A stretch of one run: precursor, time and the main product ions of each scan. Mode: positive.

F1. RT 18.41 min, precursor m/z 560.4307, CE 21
108.8710 389
118.1239 357
139.1737 330
170.1540 999
215.7661 333
218.9776 326
221.0763 347
236.1848 335
349.0159 387
476.4024 341

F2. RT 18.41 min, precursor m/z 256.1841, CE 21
125.1070 7
157.0794 5
194.0093 43
256.1840 999

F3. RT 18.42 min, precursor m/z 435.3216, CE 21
51.0135 310
69.0953 307
106.8524 299
109.0501 312
151.8624 314
167.1714 289
188.9685 270
435.3254 999

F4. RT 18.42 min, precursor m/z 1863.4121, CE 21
160.1278 785
166.6805 969
200.3631 999
203.0704 928
243.6150 885
330.4872 849
364.2524 824
377.7909 999
685.5027 806
770.6733 917
886.8239 993
1348.0889 891

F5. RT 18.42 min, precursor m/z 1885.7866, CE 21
213.1339 991
285.1243 999
385.7304 877
718.7156 958

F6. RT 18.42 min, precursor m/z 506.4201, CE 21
72.9168 780
88.0055 899
114.9879 896
172.1828 999
270.7963 786

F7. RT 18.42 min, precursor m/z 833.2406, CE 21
172.1696 559
185.9342 253
185.9444 239
187.8434 216
203.0856 999
235.8084 224
286.0101 240
293.0007 219
355.0702 453
356.0711 222
357.0685 302
602.5927 210
746.1630 219

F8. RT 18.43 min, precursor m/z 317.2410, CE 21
62.9889 78
102.1277 999
162.9782 94

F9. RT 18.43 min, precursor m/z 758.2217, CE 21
118.8935 29
167.0560 38
203.9766 34
221.0843 45
239.0952 34
260.8964 29
281.0509 165
299.0620 282
319.0695 31
341.0190 33
355.0706 113
359.0287 130
415.0363 136
429.0887 81
447.4226 33
503.1066 90
758.2219 999

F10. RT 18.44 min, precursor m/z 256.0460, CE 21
125.1075 91
157.0795 74
194.0094 600
256.0460 999

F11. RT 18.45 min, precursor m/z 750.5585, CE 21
88.1120 999
551.3281 10
607.3906 18
663.4523 18
750.5581 595

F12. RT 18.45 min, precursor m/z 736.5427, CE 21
117.0376 32
446.5342 29
551.3244 58
607.3896 94
663.4561 158
736.5428 999

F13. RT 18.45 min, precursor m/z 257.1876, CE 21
125.1170 10
195.0130 31
196.0049 11
257.1875 999

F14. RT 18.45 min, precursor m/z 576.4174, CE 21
88.1121 999
102.1278 603
285.9023 162
576.4177 627

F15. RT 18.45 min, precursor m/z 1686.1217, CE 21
158.5518 682
212.9104 668
280.9872 797
289.9928 999
953.7981 776

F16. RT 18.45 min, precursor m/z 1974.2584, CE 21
161.2504 719
222.7202 805
381.7626 900
485.4619 781
581.4788 797
635.8227 791
945.3445 871
1214.1705 906
1400.7214 959
1837.3308 999

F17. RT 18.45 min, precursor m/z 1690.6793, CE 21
163.9733 999
168.3309 764
170.3421 741
171.2343 770
188.6308 860
388.6375 870
421.4440 868
511.0804 831
791.0953 871
1193.2538 886
1261.0197 796

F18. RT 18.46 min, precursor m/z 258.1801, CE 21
196.0042 82
214.2674 30
250.7762 36
258.1788 999

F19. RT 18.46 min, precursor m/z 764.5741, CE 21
102.1276 999
607.3916 13
663.4534 12
764.5738 384

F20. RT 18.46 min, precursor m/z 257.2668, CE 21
124.9521 9
195.0126 17
196.0046 15
257.2668 999

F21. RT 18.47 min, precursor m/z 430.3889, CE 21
60.0807 200
64.9775 152
108.1237 76
119.1056 80
125.8483 69
158.9639 999
360.0297 130
430.3904 101

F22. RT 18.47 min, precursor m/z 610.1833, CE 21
74.0964 200
79.9037 127
140.0872 145
195.9380 139
247.2943 147
272.2213 162
296.6870 157
299.0623 179
305.9008 141
355.0703 972
362.3280 145
417.8670 142
436.0682 150
537.5334 257
610.1835 999

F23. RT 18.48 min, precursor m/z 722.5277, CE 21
88.8754 24
177.1196 24
191.1028 23
221.1581 34
485.0088 26
495.2651 80
551.3288 221
588.5970 24
607.3905 260
641.4078 28
663.4532 283
722.5266 999

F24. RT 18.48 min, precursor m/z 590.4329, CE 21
96.0532 166
102.1277 999
139.0221 150
158.9304 146
360.7131 143
409.8649 139
590.4343 169

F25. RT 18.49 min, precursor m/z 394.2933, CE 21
62.9743 234
96.9205 250
103.9208 270
150.0267 611
209.1175 999
318.1481 281
394.2964 292

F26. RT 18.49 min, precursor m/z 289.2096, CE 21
87.0684 92
88.1121 999
180.9185 92
250.2982 90
273.9891 97

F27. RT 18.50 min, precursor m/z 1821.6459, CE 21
214.8270 875
381.3735 814
384.8764 849
455.8009 787
457.5497 953
472.4252 772
534.3024 748
596.3574 901
685.9943 999
1316.9711 830

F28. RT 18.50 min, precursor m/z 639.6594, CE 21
73.8765 211
75.9826 205
93.0854 227
93.9457 235
102.1278 999
115.8638 200
184.8855 222
275.2204 196
639.6595 521

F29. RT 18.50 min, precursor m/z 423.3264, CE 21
133.0834 56
211.2691 52
363.7912 85
423.3256 999

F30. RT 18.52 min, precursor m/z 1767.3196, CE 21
150.2777 846
155.7900 943
183.3839 875
196.4082 931
222.6703 982
259.1366 891
260.7646 880
306.4992 936
310.0572 806
343.9256 859
415.1721 925
430.8535 844
935.1187 948
1316.6726 999

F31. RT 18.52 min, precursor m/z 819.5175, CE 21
95.3115 936
97.2262 839
98.2423 843
117.3359 972
120.5034 870
126.5331 913
155.4567 915
214.0453 975
661.9060 996
691.2390 999

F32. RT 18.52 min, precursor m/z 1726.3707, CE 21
197.0913 641
202.0887 999
210.2354 602
262.1546 601
283.8980 619
319.2508 560
338.7990 522
403.4892 542
882.3382 701
1434.1714 592

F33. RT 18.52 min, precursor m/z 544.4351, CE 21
59.9660 434
108.0118 468
158.9642 684
222.2155 511
227.0834 999
237.0213 533
378.0640 462

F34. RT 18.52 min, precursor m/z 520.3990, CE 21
102.1275 999
143.0764 813
187.1942 819
327.2850 818
349.1182 731

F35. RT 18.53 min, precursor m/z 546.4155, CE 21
156.1384 999
353.1567 358
363.9646 351
452.2862 355

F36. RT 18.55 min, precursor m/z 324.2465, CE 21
51.9431 90
125.1075 300
207.1860 460
294.2876 91
324.2469 999

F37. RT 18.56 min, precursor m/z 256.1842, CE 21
194.0092 38
256.1839 999

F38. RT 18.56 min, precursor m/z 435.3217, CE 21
55.9146 230
61.0185 297
61.0348 271
65.0685 241
115.8923 259
207.7936 303
331.2961 272
389.8814 388
435.3262 999

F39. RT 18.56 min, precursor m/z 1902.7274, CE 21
173.8187 701
175.4122 667
206.1178 805
217.1712 763
246.5080 716
348.4192 742
407.7275 708
484.3842 694
755.3710 793
1216.9341 999

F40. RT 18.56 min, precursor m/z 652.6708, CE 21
88.1121 999
92.0286 69
107.9375 67
140.0146 76
323.0182 83
375.0363 72
418.0801 72
531.4135 81
537.5349 79
565.5687 144
604.3090 75
622.8381 88
637.1262 71
652.6701 423

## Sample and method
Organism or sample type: Homo sapiens; human cytomegalovirus
Acquired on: Thermo Orbitrap Exploris 240
Sample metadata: strain: primary human foreskin fibroblasts (HFF); time: 72 hours post infection; material: cultured primary fibroblast cells; method: positive mode, reversed phase C18; treatment: HCMV infection with vehicle (water); dna synthesis inhibtor: H20 Time
Title: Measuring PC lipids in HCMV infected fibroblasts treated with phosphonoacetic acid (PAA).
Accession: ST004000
